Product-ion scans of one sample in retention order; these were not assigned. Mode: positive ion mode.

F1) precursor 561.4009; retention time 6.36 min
strong (>30%): 561.3928
medium (5-30%): 136.9500 205.1009 262.0345 287.2208 293.1268 343.0476 417.3189 456.9284 556.8042

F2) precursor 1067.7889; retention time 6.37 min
strong (>30%): 553.3834
medium (5-30%): 152.9682 313.1812 314.1782 346.2586 388.1653 423.3336 424.8009 537.3873 554.3768

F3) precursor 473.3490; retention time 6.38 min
strong (>30%): 473.3420
medium (5-30%): 133.9803 151.8135 180.9395 211.9343 243.9485 261.1753 313.2986 327.1707 453.8410

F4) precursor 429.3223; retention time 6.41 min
strong (>30%): 429.3195
medium (5-30%): 120.0864 141.0663 197.0890 216.9871 252.7405 271.0949 284.2543 295.8226 385.2038

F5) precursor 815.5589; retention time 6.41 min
strong (>30%): 537.3918 538.3936
medium (5-30%): 238.9236 297.8767 324.3048 328.8873 392.3580 539.3905 570.8754 625.4094

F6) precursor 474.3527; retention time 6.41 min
strong (>30%): 163.1110 172.8768 179.0867 222.9796 300.2309 353.1790 373.1508 390.1533 407.7235 474.3469

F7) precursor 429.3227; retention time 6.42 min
strong (>30%): 429.3179
medium (5-30%): 83.0150 121.0677 161.0610 184.1155 216.9805 246.0112 257.1354 339.1961 362.9179

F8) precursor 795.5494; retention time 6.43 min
strong (>30%): 537.3989 795.5392
medium (5-30%): 403.2026 422.7780 450.2737 450.3083 451.2929 534.8909 535.3928 734.7028

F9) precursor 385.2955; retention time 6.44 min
strong (>30%): 385.2903
medium (5-30%): 136.9294 216.0878 219.0147 249.1115 254.0045 282.1942 292.1301 322.8368 382.2950

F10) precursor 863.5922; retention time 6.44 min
strong (>30%): 537.3998
medium (5-30%): 133.0859 240.9645 285.0971 294.1645 328.1981 349.1697 522.2888 538.3443 538.4009

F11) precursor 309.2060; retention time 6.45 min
strong (>30%): 49.0446 121.0085 128.9849 143.9697 144.9577 165.9395 186.8913 198.9766 201.0078 219.0132

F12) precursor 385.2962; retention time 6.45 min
strong (>30%): 121.8814 133.0652 144.9601 207.0557 229.8644 255.0490 272.9691 296.0893 309.1895 321.1401

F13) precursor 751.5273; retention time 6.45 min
strong (>30%): 751.5182
medium (5-30%): 222.9912 269.0993 310.9957 324.8065 353.9308 509.5221 569.3326 640.1331 747.4349

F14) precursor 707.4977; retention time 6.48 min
strong (>30%): 707.4902
medium (5-30%): 537.3901
weak (<5%): 97.0630 265.9446 385.1836 393.2133 481.3488 525.3055 565.9820 705.4272

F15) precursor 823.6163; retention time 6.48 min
strong (>30%): 537.3922 538.3943 539.3942
medium (5-30%): 101.0484 255.8059 433.0995 460.7918 503.2469 538.4675 540.4093

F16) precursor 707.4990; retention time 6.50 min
strong (>30%): 707.4890
medium (5-30%): 216.9866 222.9405 234.9557 328.1219 438.9636 499.8013 525.3036 555.3546 617.8702

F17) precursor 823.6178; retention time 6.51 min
strong (>30%): 537.3910 538.3943 539.3961
medium (5-30%): 234.9526 243.9299 299.1313 303.2937 349.9465 458.8583 541.3030

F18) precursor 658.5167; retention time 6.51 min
strong (>30%): 94.0609 133.0854 144.9648 150.9589 171.1015 177.1075 189.1591 385.1693 600.3489 616.3604

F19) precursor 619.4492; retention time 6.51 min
strong (>30%): 168.9408 216.9808 224.9385 240.9612 242.9546 261.0338 430.2873 437.2205 537.3925 579.3254

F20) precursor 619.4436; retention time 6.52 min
strong (>30%): 619.4372
medium (5-30%): 240.9588
weak (<5%): 91.9877 242.9552 410.1497 437.2319 463.2645 537.3787 577.3314 579.3196

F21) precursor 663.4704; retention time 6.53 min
strong (>30%): 663.4606
medium (5-30%): 144.9600 148.9409 184.0262 255.1441 268.8836 420.1664 573.3546 608.4667 626.9323

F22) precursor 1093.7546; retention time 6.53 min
strong (>30%): 409.1432 577.3303 579.3279
medium (5-30%): 240.9561 242.9562 410.1374 411.1393 524.0863 578.3357 580.3364

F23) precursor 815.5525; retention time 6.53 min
strong (>30%): 537.3929
medium (5-30%): 183.1147 184.0045 236.0339 301.1318 305.1371 459.8651 538.3990 539.3943 577.3076

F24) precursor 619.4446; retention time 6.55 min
strong (>30%): 619.4360
medium (5-30%): 166.9305 240.9554 241.9582 329.1069 403.1379 424.3339 517.9169 537.4224 577.3293

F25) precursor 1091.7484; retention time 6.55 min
strong (>30%): 240.9532 409.1398 411.1455 577.3328 578.3322 579.3370 580.3349
medium (5-30%): 156.0410 242.9550 505.2401

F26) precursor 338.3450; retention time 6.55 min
strong (>30%): 125.1350 126.9520 144.9634 160.0721 162.9720 173.1199 216.9879 234.9911 253.0006 272.2491

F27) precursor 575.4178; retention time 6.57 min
strong (>30%): 575.4104
weak (<5%): 97.0924 131.0797 240.9594 242.9642 309.7963 403.6659 447.0573 480.5850 552.0484

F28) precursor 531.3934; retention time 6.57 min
strong (>30%): 63.9625 104.9979 133.0330 143.0134 216.9845 234.9970 236.0064 366.2123 385.1676 403.1746

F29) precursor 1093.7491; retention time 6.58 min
strong (>30%): 242.9517 409.1443 577.3300 578.3343 579.3345 580.3299
medium (5-30%): 240.9553 403.2381 410.1512 411.1401

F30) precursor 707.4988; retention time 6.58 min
strong (>30%): 211.1251 222.9733 266.8868 378.1531 386.1638 426.2756 463.2004 574.7139 681.2291 703.4175

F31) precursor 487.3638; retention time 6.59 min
strong (>30%): 487.3572
medium (5-30%): 133.0673 135.1047 189.0496 296.2432 324.7237 328.2661 348.1690 470.8953 479.3507

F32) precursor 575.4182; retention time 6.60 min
strong (>30%): 131.0887 240.9590 304.8277 573.3736
medium (5-30%): 140.1409 186.9417 242.9567 280.1945 385.1718 391.1833

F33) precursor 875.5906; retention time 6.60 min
strong (>30%): 361.1762 537.3930 538.3907
medium (5-30%): 189.1252 211.1105 226.9495 361.1223 362.1743 510.2182 541.3910

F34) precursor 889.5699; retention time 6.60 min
strong (>30%): 374.2819 376.3067 537.3909
medium (5-30%): 221.9520 294.7891 322.1679 373.1936 377.3417 420.1459 848.1889

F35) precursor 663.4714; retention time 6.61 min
strong (>30%): 151.0396 162.9658 190.9536 309.2114 383.1449 413.2350 552.3474 575.6683 615.4780 619.4296

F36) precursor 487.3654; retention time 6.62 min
strong (>30%): 101.9788 268.9684 305.1631 319.2877 322.2285 335.8205 336.3350 345.9590 375.0401 482.2878

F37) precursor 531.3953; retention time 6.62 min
strong (>30%): 115.0232 143.0144 161.0203 216.9807 234.9979 385.1737 403.1796
medium (5-30%): 105.0003 144.0190 216.9367

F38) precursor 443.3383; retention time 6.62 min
strong (>30%): 174.8973 178.7801 223.1485 232.9251 233.0345 280.1678 342.9926 349.1203 372.3737 394.3308

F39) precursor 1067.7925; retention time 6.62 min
strong (>30%): 313.1777 553.3712 554.3777
medium (5-30%): 315.1791 328.0497 537.3855 551.4102 552.9462 553.4299 555.3847

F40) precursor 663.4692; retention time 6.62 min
strong (>30%): 147.1198 159.1191 205.9286 287.1806 311.2797 322.8934 385.3006 387.1625 404.9302 663.4660

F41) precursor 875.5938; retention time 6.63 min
strong (>30%): 260.9244 273.1397 331.1645 361.1940 362.2497 537.3919 538.4075 538.4495 539.3857 817.6083

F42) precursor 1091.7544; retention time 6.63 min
strong (>30%): 240.9531 409.1435 577.3298 578.3396 579.3341
medium (5-30%): 242.9528 248.0159 411.1450 537.4025 580.3420

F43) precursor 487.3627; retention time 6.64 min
strong (>30%): 487.3582
medium (5-30%): 102.0916 149.0261 159.1169 179.1958 215.1263 227.9464 238.1273 242.9055 379.8938

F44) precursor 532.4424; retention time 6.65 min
strong (>30%): 105.0017 133.0354 145.0130 216.9846 234.9876 235.9975 385.1711 386.1730 403.1841 404.1872

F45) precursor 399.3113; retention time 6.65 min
strong (>30%): 95.0840 97.0278 121.0961 159.0742 229.1349 285.1475 305.6801 319.8327 385.1763 390.2121

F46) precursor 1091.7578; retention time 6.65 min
strong (>30%): 240.9547 409.1424 577.3335 579.3297
medium (5-30%): 242.9551 271.7014 411.1453 578.3303 580.3357 581.3263

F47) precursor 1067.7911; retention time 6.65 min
strong (>30%): 313.1746 537.4001 538.3953 553.3760 554.3708
medium (5-30%): 218.1407 230.7375 283.9556 284.9391 551.3975

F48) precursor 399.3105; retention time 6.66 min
strong (>30%): 399.3065
medium (5-30%): 175.0162 176.9887 182.9696 268.1699 279.1699 279.7023 309.1420 310.8767 331.1798

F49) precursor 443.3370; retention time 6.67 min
strong (>30%): 443.3312
medium (5-30%): 112.0213 181.0444 218.9883 255.1606 327.8774 331.0965 342.1167 369.6527 437.4895

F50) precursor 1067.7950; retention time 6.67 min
strong (>30%): 553.3730 554.3780 555.3666
medium (5-30%): 293.0597 313.1801 362.1639 537.4048 551.4061 554.4816 611.3090

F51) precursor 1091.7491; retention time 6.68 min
strong (>30%): 409.1413 577.3314 578.3373 579.3322
medium (5-30%): 240.9570 242.9594 410.1402 411.1451 536.4113 580.3381

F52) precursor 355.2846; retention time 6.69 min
strong (>30%): 355.2813
medium (5-30%): 91.1270 99.0636 144.0797 216.9811 234.9987 242.1090 257.0971 325.1906 340.1619

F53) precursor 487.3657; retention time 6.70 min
strong (>30%): 105.9545 217.0779 253.1297 278.1963 286.0961 358.9664 379.1997 391.1484 436.3993 485.3138

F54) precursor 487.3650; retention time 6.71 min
strong (>30%): 159.1143 198.9738 326.1926 331.0852 359.1849 372.8775 425.8116 432.1476 443.2487 485.3135

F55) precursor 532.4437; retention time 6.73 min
strong (>30%): 143.0152 144.9594 162.9719 198.9714 216.9826 234.9935 254.0136 385.1666 385.1923 403.1810

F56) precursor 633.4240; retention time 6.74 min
strong (>30%): 278.1428 633.4193
medium (5-30%): 147.0716 234.9527 235.0076 287.9300 329.1102 474.8123 544.3870 588.4122

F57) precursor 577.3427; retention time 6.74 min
strong (>30%): 101.0584 122.9295 178.9346 210.0708 240.9563 322.1741 369.1968 409.1329 447.3013 575.4044

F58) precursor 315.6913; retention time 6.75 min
strong (>30%): 126.9486 144.9618 162.9707 198.9742 216.9827 234.9926 235.9972 314.1624
medium (5-30%): 52.9106 169.0950

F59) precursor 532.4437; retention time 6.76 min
strong (>30%): 105.0000 115.0255 143.0130 144.9571 198.9680 216.9835 218.9796 234.9937 235.9945 385.1659

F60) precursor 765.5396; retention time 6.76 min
strong (>30%): 765.5314
medium (5-30%): 184.0751 196.1066 196.9214 401.1431 530.9672 537.3910 561.2435 578.7776 585.3802

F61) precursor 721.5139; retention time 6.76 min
strong (>30%): 721.5050
medium (5-30%): 123.0092 161.8703 203.0657 207.8012 267.9678 332.4014 634.3707 706.5522 707.7378

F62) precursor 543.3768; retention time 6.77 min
strong (>30%): 143.0019 164.9412 216.9841 234.9561 245.0209 259.0604 276.9893 510.1517 540.3890 541.3976

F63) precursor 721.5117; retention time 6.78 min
strong (>30%): 721.5066
medium (5-30%): 133.0883 274.8602 302.8438 322.1865 349.1435 526.2950 568.4764
weak (<5%): 353.1164 537.4033

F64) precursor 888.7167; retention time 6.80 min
strong (>30%): 374.3013 375.3099 537.3909
medium (5-30%): 354.1672 355.1867 375.2370 376.3075 427.2508 538.3889 543.3807

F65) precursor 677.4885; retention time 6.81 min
strong (>30%): 282.1070 388.1190 482.2838 537.3856 538.3843
medium (5-30%): 172.0663 186.1220 226.9556 231.9876 517.7767

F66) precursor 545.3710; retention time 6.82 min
strong (>30%): 59.0160 162.9357 163.9354 164.9308 220.0023 222.0025 222.9810 291.0897 313.2037 513.1359

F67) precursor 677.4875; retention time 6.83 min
strong (>30%): 677.4779
medium (5-30%): 125.9095 154.9396 160.1230 162.9816 196.0066 387.2188 437.1737 486.7451 537.3927

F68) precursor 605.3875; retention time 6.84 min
strong (>30%): 147.9302 180.9482 315.9333 351.0618 385.1848 434.2697 537.3998 539.3995 603.3847 605.3865

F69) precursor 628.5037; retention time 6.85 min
strong (>30%): 94.0709 133.0858 183.9215 283.1249 408.1582 561.2256 582.3561 587.6901 625.3654 626.3897

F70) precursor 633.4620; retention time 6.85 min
strong (>30%): 633.4561
medium (5-30%): 144.9677 261.8748 267.0275 281.1359 287.0570 323.1810 328.1159 404.2353 617.2988

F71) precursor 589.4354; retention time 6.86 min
strong (>30%): 589.4297
medium (5-30%): 393.1950 485.4684 585.6752
weak (<5%): 301.1530 391.1808 413.3176 441.1698 545.3599 586.3787

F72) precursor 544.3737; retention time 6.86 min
strong (>30%): 66.0925 112.8446 160.9326 162.9512 201.1195 232.9625 275.0851 301.0977 329.1037 375.2499

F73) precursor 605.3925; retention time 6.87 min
strong (>30%): 537.3947 538.3934 539.3758 605.3966
medium (5-30%): 160.9351 162.9385 220.9872 253.0353 329.1045 385.1655

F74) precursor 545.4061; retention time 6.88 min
strong (>30%): 545.3990
medium (5-30%): 190.9344 220.9821 231.9997 280.7780 287.0593 329.1086 331.1053 403.1421 543.3240

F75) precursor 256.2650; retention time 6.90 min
strong (>30%): 102.0872 129.0640 139.9855 170.1017 184.1125 186.1247 186.1844 198.1198 205.0214 224.1339

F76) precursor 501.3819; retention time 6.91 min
strong (>30%): 108.0730 167.0360 188.1285 272.2098 276.9988 312.2147 328.2987 342.2671 415.1836 499.4678

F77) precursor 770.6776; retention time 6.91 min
strong (>30%): 143.0150 256.2622
medium (5-30%): 114.9876 144.0269 151.9142 161.0290 175.1239 256.2263 329.2163 767.5050

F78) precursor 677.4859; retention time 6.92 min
strong (>30%): 677.4830
medium (5-30%): 101.0664 188.0712 344.1919 412.0506 450.2866 517.3691 537.4025 538.3972 671.9929

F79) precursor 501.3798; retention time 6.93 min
strong (>30%): 501.3726
medium (5-30%): 113.0220 197.1253 220.9868 226.9619 255.7841 281.1521 402.2122 490.9206 499.2418

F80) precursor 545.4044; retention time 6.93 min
strong (>30%): 172.8821 179.0094 180.9445 218.9954 236.9587 252.9810 261.0504 421.1598 478.7331 504.3310

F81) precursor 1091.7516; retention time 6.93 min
strong (>30%): 240.9621 409.1456 411.1463 577.3306 578.3369 579.3303 580.3329
medium (5-30%): 537.2645 537.3987 577.3864

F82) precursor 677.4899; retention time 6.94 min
strong (>30%): 185.1108 202.9608 221.0194 230.9856 275.1308 525.8704 537.3828 538.3812 589.8723 674.0491

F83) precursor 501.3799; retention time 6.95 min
strong (>30%): 501.3751
medium (5-30%): 112.8803 144.0749 193.1965 218.1937 259.1052 293.1277 423.1219 439.8238 445.8341

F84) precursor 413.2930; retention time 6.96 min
strong (>30%): 413.2961
medium (5-30%): 95.0869 121.0955 124.8393 127.0214 213.8409 217.1049 314.2794 328.0648 372.8509

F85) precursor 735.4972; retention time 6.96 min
strong (>30%): 735.4991
medium (5-30%): 179.0999 264.8815 272.0822 385.1725 393.7430 538.3961 697.6552 730.1136 733.5345

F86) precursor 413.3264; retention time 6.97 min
strong (>30%): 106.0672 161.1368 191.1162 228.1870 235.0080 252.2313 290.1435 294.2260 364.1210 379.2076

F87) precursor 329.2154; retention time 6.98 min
strong (>30%): 90.9011 90.9144 162.9344 162.9789 180.9439 181.0336 186.0516 194.9406 232.9961 234.0143

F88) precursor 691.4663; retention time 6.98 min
strong (>30%): 80.1068 184.1021 246.8612 249.9668 314.7665 409.1474 430.9614 537.3814 589.7320 645.4676

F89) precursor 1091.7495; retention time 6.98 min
strong (>30%): 409.1435 577.3335 578.3346 579.3315
medium (5-30%): 240.9566 242.9590 410.1522 411.1404 537.3969 580.3318

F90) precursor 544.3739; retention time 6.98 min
strong (>30%): 100.0726 164.9299 180.9490 186.9541 196.9856 219.0383 221.9791 254.0743 273.0417 447.2557

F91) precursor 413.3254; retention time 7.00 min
strong (>30%): 413.3222
medium (5-30%): 138.9867 202.1705 218.8882 220.0794 229.9915 277.0059 325.1549 327.3191 369.3352

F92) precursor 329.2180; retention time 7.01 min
strong (>30%): 116.9274 116.9511 134.8714 134.9420 162.9342 180.9463 186.1207 196.0119 237.8849 242.2051

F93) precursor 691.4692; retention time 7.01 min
strong (>30%): 403.1748 689.3896 691.4774
medium (5-30%): 152.1059 165.0001 171.9021 200.9978 231.9607 278.8707 538.4138

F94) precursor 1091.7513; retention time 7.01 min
strong (>30%): 409.1469 577.3311 578.3425 579.3315
medium (5-30%): 240.9571 242.9513 243.9553 410.1424 580.3303 581.3268

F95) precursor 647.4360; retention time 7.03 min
strong (>30%): 647.4297
medium (5-30%): 82.9480 115.9845 130.1586 134.1143 184.8888 308.1629 537.4012 545.4472 595.3812

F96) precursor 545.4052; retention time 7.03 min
strong (>30%): 119.0858 164.9310 170.0491 182.9400 198.9178 218.9913 220.9828 423.1507 545.3976
medium (5-30%): 301.0645

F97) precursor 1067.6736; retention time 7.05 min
strong (>30%): 553.2548 554.2589
medium (5-30%): 115.0582 537.3827 537.4216 538.3944 539.3679 551.4140 553.3662 555.2532

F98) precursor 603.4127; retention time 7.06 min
strong (>30%): 311.2935 537.3922 603.4070
medium (5-30%): 121.0633 152.0690 167.0832 239.0312 340.1829 538.3971 557.4055

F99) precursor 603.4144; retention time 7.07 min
strong (>30%): 128.1049 167.0842 311.2927 322.1722 340.1938 457.8532 537.3926 538.3943 557.4144 603.4059

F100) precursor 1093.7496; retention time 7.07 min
strong (>30%): 242.9535 577.3334 579.3330
medium (5-30%): 240.9574 409.1476 411.1411 537.4059 578.3349 580.0565 580.3326

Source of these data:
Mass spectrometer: maXis
Run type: standard
Dose: 10 µM
Extract: methanol
Data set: NIH Pharmacologically Active Library
Repository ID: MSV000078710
